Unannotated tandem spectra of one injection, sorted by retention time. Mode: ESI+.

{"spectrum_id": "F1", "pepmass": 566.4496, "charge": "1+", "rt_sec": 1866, "mz_array": [104.1070, 124.9998, 184.0732, 298.3105, 566.4574], "intensity_array": [100, 5, 27, 9, 27]}

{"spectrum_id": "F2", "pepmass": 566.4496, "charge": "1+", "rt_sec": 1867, "mz_array": [184.0891, 267.2603, 270.2367, 271.2443, 288.2193, 295.1437, 298.2665, 299.2867, 316.2771, 356.2058, 489.4649, 507.4315, 508.4947, 509.4283, 510.3458, 530.4858, 547.8091, 548.5063, 549.4105], "intensity_array": [9, 3, 13, 11, 3, 13, 100, 5, 24, 4, 7, 8, 3, 16, 10, 4, 7, 91, 10]}

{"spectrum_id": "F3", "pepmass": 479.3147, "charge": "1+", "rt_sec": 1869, "mz_array": [349.1746, 367.0354, 367.1082, 367.1897, 423.1709, 423.2539, 479.3143], "intensity_array": [3, 3, 25, 100, 36, 6, 64]}

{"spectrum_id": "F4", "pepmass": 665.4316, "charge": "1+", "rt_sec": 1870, "mz_array": [443.2832, 499.3630, 553.3325, 591.4014, 609.4299, 647.4583], "intensity_array": [4, 3, 5, 12, 49, 100]}

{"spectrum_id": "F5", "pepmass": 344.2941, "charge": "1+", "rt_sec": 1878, "mz_array": [147.0642, 171.1273, 175.1086, 189.0393, 217.1643, 240.2543, 241.2284, 255.2595, 258.2140, 259.2817, 269.3156, 270.3071, 274.2374, 283.2234, 287.1909, 288.2442, 298.2512, 300.2332, 309.2194, 312.1974, 316.2458, 325.2959, 326.2444, 327.1894, 328.0506, 329.2514, 330.2711], "intensity_array": [3, 3, 6, 4, 4, 6, 7, 4, 3, 4, 4, 7, 3, 6, 10, 46, 21, 5, 4, 5, 3, 17, 52, 67, 7, 100, 42]}

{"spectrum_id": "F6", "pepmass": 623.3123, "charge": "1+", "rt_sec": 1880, "mz_array": [267.2386, 322.0006, 511.2797, 567.3522, 567.9805, 605.6691, 606.2945], "intensity_array": [28, 14, 11, 100, 4, 8, 39]}

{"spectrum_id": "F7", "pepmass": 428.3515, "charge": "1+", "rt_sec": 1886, "mz_array": [185.1663, 243.1616, 270.2376, 288.2308, 299.0077, 309.2544, 311.2579, 316.3023, 318.8710, 340.9958, 355.0211, 372.3118, 409.3081, 410.3588, 411.2938], "intensity_array": [3, 13, 8, 64, 88, 11, 19, 4, 6, 8, 100, 6, 5, 26, 27]}

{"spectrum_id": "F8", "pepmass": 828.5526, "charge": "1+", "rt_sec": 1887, "mz_array": [183.9931, 627.5988, 628.5831, 629.5668, 643.5905, 810.6214], "intensity_array": [40, 5, 9, 100, 15, 14]}

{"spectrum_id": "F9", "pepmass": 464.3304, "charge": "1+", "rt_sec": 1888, "mz_array": [117.0151, 145.0438, 146.0398, 147.0636, 167.0324, 168.0803, 193.0538, 194.0353, 249.1229, 250.1227, 255.2314, 327.2091, 328.1768, 329.2289, 409.2795, 419.4006, 429.3730, 446.4058, 447.3716, 448.3930], "intensity_array": [6, 24, 11, 5, 6, 3, 19, 17, 70, 100, 3, 10, 19, 4, 20, 3, 5, 4, 52, 6]}

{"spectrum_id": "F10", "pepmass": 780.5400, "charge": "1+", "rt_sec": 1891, "mz_array": [184.0154, 185.0226, 186.0176, 420.2542, 509.4982, 521.5327, 523.5159, 535.5833, 537.3870, 549.5800, 593.4266, 621.5142, 622.4905, 639.5400, 650.4869, 721.5574, 734.6204, 761.7161, 762.5905, 763.5891], "intensity_array": [100, 20, 6, 4, 13, 8, 4, 4, 9, 3, 7, 9, 7, 15, 6, 8, 3, 4, 21, 7]}

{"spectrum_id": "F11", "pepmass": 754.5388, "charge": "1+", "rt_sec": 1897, "mz_array": [184.0093, 184.9440, 509.5472, 613.6299, 695.4901, 736.4312, 737.4262], "intensity_array": [100, 6, 5, 7, 13, 13, 4]}

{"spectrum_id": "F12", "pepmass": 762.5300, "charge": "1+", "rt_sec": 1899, "mz_array": [184.0048, 184.9562, 496.3614, 506.4395, 507.4426, 508.4485, 563.6098, 577.5245, 578.1943, 621.5737, 744.6147], "intensity_array": [43, 5, 4, 11, 24, 6, 4, 100, 4, 6, 64]}

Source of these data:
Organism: Homo sapiens
Acquired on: LTQ Orbitrap Velos
Preparation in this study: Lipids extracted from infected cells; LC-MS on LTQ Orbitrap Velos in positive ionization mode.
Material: cells
Method: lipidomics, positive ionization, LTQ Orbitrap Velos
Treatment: mock infection
Strain: 2B4
Dose: MOI 5
Time: 12 h post-infection
Data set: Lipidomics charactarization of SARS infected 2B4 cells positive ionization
